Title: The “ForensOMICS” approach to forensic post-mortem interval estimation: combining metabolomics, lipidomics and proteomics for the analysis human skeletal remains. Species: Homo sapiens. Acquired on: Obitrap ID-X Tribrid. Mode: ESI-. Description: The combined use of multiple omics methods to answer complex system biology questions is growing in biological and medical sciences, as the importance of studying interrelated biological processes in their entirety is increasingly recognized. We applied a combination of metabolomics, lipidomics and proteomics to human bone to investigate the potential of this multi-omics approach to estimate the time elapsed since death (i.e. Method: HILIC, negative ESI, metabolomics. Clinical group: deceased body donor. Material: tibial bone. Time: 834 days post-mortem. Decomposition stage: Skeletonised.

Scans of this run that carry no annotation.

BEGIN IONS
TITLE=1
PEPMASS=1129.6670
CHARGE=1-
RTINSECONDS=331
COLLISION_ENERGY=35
129.063 13
203.080 17
290.055 19
347.698 18
701.559 26
746.609 20
790.566 18
968.439 23
1093.690 100
END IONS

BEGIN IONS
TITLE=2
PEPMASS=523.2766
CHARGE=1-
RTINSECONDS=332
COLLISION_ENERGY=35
93.031 1
272.040 4
286.056 2
296.945 1
313.042 1
327.058 4
370.282 1
373.374 1
386.158 1
523.276 100
END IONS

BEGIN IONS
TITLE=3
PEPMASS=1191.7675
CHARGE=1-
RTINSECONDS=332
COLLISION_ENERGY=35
150.005 88
161.941 65
259.094 68
358.259 91
476.480 77
533.647 96
755.563 100
836.691 91
948.767 88
1060.909 95
END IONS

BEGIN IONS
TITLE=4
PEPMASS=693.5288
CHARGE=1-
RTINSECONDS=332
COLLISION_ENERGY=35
276.263 7
363.190 7
373.288 7
415.993 8
517.460 21
561.884 7
629.520 10
647.333 15
647.532 11
693.528 100
END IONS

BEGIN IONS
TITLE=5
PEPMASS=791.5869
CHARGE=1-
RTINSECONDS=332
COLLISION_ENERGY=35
130.086 7
168.113 8
186.123 5
336.325 4
405.346 3
425.274 7
488.419 39
506.430 38
536.440 19
745.581 100
END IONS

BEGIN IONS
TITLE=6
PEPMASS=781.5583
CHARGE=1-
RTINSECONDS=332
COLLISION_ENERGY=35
130.086 10
168.113 10
186.123 7
405.346 6
425.275 9
488.419 46
506.430 39
536.441 16
745.581 100
781.558 72
END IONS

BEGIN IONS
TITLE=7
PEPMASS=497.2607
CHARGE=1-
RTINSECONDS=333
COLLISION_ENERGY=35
272.040 5
327.058 1
497.261 100
END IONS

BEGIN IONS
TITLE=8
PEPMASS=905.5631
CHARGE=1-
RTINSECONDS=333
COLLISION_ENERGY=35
99.925 3
100.933 83
115.920 44
158.975 100
175.220 3
559.450 3
565.073 3
613.461 3
617.088 3
869.195 4
END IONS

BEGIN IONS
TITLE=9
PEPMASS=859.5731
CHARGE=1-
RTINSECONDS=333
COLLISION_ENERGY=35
112.985 100
224.152 5
239.908 6
285.358 5
301.725 5
347.824 6
492.935 6
642.583 6
674.691 6
745.582 16
END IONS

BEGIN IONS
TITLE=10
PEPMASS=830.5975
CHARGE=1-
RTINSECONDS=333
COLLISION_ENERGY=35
130.087 5
168.113 6
186.124 5
425.275 10
488.420 39
506.429 33
536.442 15
654.947 6
691.120 7
745.582 100
END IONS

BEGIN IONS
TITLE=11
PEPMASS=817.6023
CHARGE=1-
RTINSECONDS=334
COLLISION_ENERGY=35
130.087 6
168.113 9
186.124 5
312.264 4
362.341 4
425.273 4
514.435 30
532.445 30
562.456 16
771.597 100
END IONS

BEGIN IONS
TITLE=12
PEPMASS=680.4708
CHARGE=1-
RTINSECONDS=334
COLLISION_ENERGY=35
96.860 10
130.108 10
194.776 9
275.125 11
325.356 9
374.999 9
419.064 11
558.450 100
601.880 10
602.441 25
END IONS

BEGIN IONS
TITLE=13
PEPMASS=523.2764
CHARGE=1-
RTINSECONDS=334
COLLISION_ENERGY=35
153.959 2
177.144 2
257.113 2
272.039 3
327.059 2
417.271 2
523.276 100
END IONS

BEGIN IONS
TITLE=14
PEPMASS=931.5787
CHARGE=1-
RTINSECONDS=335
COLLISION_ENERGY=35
100.933 69
115.920 45
158.974 100
168.039 22
273.962 24
305.927 20
483.209 23
533.149 20
556.995 20
731.817 22
END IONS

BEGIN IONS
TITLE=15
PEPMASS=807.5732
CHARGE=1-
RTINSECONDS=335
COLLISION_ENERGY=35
168.113 7
250.240 7
514.435 45
532.445 38
562.457 12
629.521 7
761.414 10
761.617 8
771.596 100
807.574 56
END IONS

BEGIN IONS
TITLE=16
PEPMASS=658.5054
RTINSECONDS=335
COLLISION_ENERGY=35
158.974 4
267.905 3
375.237 14
394.319 3
404.284 3
462.284 11
480.295 100
612.337 4
612.391 59
658.505 56
END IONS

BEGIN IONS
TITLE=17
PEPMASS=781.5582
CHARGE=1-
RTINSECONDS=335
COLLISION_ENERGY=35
130.086 9
168.113 8
186.123 7
336.325 5
425.275 7
488.419 45
506.430 49
536.440 17
745.581 100
781.558 67
END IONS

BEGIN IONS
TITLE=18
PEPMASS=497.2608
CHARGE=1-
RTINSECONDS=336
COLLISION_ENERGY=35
89.905 1
225.266 1
272.039 5
370.988 1
431.755 1
497.261 100
END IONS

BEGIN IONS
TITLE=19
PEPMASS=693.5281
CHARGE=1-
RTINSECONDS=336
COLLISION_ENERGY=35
85.903 2
197.998 2
242.302 2
273.000 2
476.448 2
517.460 20
544.535 2
629.517 3
647.333 2
693.527 100
END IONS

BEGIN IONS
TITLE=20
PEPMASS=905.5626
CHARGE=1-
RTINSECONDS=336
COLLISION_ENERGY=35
100.933 63
115.920 53
122.889 6
158.974 100
406.328 6
477.333 6
641.767 7
685.413 6
744.529 7
812.593 7
END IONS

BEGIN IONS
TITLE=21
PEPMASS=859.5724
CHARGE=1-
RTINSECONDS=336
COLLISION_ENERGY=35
112.985 100
246.194 12
271.977 13
315.833 12
342.371 12
364.972 13
410.371 14
418.302 12
517.085 13
745.582 18
END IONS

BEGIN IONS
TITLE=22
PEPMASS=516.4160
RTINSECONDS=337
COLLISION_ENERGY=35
70.062 97
76.928 79
97.061 100
151.055 81
166.118 80
191.819 85
252.997 71
END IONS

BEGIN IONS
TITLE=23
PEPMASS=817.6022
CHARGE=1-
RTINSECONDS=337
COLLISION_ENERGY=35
130.086 7
140.070 4
168.113 6
313.857 4
412.760 4
483.155 4
514.435 30
532.445 25
562.456 19
771.597 100
END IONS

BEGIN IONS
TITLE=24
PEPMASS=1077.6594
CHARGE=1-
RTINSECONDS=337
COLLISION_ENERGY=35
365.160 5
554.235 3
570.427 4
651.749 2
697.335 4
699.481 4
864.561 6
871.342 2
1031.654 100
1031.779 4
END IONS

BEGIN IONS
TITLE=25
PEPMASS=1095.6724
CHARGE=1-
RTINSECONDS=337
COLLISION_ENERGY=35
211.017 9
274.013 9
380.306 10
533.117 10
576.765 11
725.282 10
948.696 11
1015.680 26
1057.689 25
1059.702 100
END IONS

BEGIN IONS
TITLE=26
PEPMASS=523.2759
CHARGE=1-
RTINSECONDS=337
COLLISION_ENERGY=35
110.061 3
122.861 4
156.830 3
272.041 4
361.803 4
419.426 4
465.395 5
523.277 100
END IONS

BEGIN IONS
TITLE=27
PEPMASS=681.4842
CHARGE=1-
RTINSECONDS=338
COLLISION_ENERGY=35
88.068 8
98.946 8
100.933 73
115.920 51
158.974 100
248.892 8
442.778 10
500.065 9
528.476 8
581.662 10
END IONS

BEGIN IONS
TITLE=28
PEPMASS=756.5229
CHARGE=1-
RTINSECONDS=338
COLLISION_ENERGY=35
90.861 39
94.059 39
100.933 43
135.867 69
148.007 69
495.943 100
662.643 89
679.408 97
END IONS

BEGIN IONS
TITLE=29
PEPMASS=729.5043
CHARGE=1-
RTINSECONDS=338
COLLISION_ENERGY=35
147.290 4
147.299 9
147.308 16
147.319 10
147.328 6
147.346 4
147.354 5
173.408 24
517.463 9
693.533 100
END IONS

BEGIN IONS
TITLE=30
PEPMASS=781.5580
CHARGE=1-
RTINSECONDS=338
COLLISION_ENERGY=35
130.086 7
168.113 4
186.123 4
425.272 7
488.419 39
502.434 5
506.430 35
536.440 13
745.581 100
781.557 65
END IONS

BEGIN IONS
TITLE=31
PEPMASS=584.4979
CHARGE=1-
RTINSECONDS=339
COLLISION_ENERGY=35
98.068 84
136.822 79
219.766 91
313.222 100
389.006 88
479.676 99
491.433 92
494.826 88
504.570 96
537.213 93
END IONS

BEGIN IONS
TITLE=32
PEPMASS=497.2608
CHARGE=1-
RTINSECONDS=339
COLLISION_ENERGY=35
82.875 4
94.035 4
111.966 5
119.107 4
137.154 6
272.040 5
497.261 100
END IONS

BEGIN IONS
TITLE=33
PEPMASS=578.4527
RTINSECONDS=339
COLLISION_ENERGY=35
89.054 20
112.934 20
132.967 19
297.219 22
380.674 20
542.477 100
578.453 50
END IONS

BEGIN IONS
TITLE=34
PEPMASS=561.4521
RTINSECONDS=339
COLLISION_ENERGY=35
112.985 47
130.042 18
214.862 17
266.935 20
471.371 22
473.816 17
487.503 17
515.362 38
518.291 20
561.453 100
END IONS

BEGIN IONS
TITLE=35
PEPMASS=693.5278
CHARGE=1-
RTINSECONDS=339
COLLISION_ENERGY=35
101.023 1
134.865 1
322.188 1
410.243 1
471.133 1
499.447 2
517.460 18
629.520 1
647.531 2
693.527 100
END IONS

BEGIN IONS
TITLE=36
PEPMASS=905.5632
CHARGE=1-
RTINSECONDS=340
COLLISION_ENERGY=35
100.933 69
115.920 46
158.974 100
195.964 8
196.217 8
344.872 9
400.887 8
587.115 9
695.128 9
837.186 10
END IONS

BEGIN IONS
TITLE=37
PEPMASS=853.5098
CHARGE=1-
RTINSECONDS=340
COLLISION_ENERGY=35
100.933 98
115.920 62
158.974 100
198.917 33
212.816 26
489.317 27
506.736 28
544.336 31
635.015 32
717.734 32
END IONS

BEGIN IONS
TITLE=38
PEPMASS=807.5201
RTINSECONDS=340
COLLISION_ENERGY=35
112.985 47
420.279 21
514.436 66
532.445 49
629.323 28
668.031 20
693.527 93
761.420 38
761.618 25
771.596 100
END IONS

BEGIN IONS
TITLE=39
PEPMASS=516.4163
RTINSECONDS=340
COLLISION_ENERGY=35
122.973 56
124.998 58
136.072 62
174.955 100
196.141 53
216.828 56
265.781 62
272.224 60
302.995 54
492.892 55
END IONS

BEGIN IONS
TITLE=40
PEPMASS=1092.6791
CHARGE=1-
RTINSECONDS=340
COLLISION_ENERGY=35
234.253 24
299.129 21
301.275 22
314.270 24
325.035 24
334.685 23
411.711 25
618.745 23
1015.674 31
1059.703 100
END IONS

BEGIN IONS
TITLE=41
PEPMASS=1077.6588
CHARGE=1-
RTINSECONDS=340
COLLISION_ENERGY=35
104.025 2
130.988 3
155.898 5
167.910 4
354.132 4
554.236 9
570.423 6
699.484 9
1031.654 100
END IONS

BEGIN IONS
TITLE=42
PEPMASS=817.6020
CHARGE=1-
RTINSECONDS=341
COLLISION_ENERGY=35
168.113 12
185.201 6
299.024 5
364.794 5
425.275 8
463.468 5
514.435 32
532.446 43
562.457 14
771.596 100
END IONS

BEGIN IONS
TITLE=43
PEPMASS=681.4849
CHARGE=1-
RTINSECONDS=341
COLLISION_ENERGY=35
100.933 100
115.920 54
158.974 89
258.045 6
339.811 7
450.458 6
628.588 6
END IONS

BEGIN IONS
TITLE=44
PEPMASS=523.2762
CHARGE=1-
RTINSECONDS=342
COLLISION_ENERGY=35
112.985 3
113.895 3
122.974 3
129.988 2
144.180 2
187.825 3
260.107 3
327.058 4
397.924 3
523.276 100
END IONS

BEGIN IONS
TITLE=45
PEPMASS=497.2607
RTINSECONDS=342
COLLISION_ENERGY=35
84.025 17
94.039 16
151.843 20
178.043 19
208.889 19
263.850 20
327.947 19
391.232 21
497.261 100
END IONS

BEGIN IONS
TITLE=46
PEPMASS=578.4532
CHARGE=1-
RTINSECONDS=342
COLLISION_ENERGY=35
123.007 7
127.901 6
146.860 5
197.190 6
242.210 6
291.702 6
333.134 6
372.013 6
542.477 100
578.453 37
END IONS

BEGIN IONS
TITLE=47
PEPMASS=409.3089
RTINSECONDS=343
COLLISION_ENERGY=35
112.873 7
211.202 7
262.209 6
316.361 8
409.309 100
END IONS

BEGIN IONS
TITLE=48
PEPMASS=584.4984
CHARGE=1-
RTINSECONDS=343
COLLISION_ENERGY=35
83.103 95
105.950 79
156.162 82
229.286 84
275.880 93
512.543 100
560.257 92
END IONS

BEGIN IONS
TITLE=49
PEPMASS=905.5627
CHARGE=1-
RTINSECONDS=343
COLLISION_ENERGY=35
100.933 69
115.920 43
122.958 8
133.122 9
158.974 100
266.066 13
316.031 14
355.115 11
469.467 11
566.930 13
END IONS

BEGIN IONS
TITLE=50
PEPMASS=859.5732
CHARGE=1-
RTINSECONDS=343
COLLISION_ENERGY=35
112.985 100
218.974 23
293.738 23
294.875 26
303.218 27
350.185 25
360.136 24
411.880 28
558.638 28
615.687 29
END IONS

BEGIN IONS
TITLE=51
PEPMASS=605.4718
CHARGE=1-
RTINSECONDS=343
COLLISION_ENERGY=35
81.889 16
84.001 16
87.051 17
100.933 76
115.920 63
141.824 16
158.974 100
263.937 18
311.797 16
352.819 17
END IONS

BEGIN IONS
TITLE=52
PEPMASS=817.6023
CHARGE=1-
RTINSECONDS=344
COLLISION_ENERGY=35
125.165 5
130.086 6
141.084 5
170.893 5
286.909 6
514.435 28
532.445 32
562.455 14
565.753 7
771.596 100
END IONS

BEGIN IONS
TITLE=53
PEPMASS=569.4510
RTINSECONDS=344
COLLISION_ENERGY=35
99.107 8
100.897 7
106.919 8
121.015 6
124.856 6
181.067 8
352.013 7
391.232 100
523.329 48
END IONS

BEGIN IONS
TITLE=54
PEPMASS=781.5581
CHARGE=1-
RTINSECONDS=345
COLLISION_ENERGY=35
254.960 5
350.339 5
411.260 6
425.275 5
502.436 38
506.430 9
520.446 38
550.455 13
745.582 100
781.558 66
END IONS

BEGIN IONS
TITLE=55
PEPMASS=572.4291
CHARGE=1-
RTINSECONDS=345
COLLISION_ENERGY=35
101.081 15
171.881 17
200.944 17
201.975 16
229.076 19
233.153 45
234.156 100
235.159 30
370.808 18
431.308 17
END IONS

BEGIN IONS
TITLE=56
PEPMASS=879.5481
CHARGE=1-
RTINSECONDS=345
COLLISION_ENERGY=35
100.933 50
107.960 18
111.843 16
115.920 32
158.974 100
342.368 23
348.402 24
434.122 27
608.377 29
870.790 27
END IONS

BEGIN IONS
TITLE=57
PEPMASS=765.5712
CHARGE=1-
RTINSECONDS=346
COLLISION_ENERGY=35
135.985 8
252.300 9
257.037 9
477.422 25
494.432 12
495.434 31
554.708 10
620.585 11
720.502 16
720.569 100
END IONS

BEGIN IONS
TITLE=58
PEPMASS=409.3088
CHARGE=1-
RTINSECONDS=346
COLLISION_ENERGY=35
122.958 4
133.875 3
186.883 3
260.129 3
409.309 100
END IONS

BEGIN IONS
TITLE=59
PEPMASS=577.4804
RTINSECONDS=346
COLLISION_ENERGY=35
103.903 48
214.214 47
250.287 49
304.913 100
577.478 62
END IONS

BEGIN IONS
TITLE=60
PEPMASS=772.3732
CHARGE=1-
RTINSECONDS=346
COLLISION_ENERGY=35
100.933 44
115.920 28
158.974 66
400.348 14
462.283 44
594.381 100
612.252 12
639.197 13
698.872 14
726.478 54
END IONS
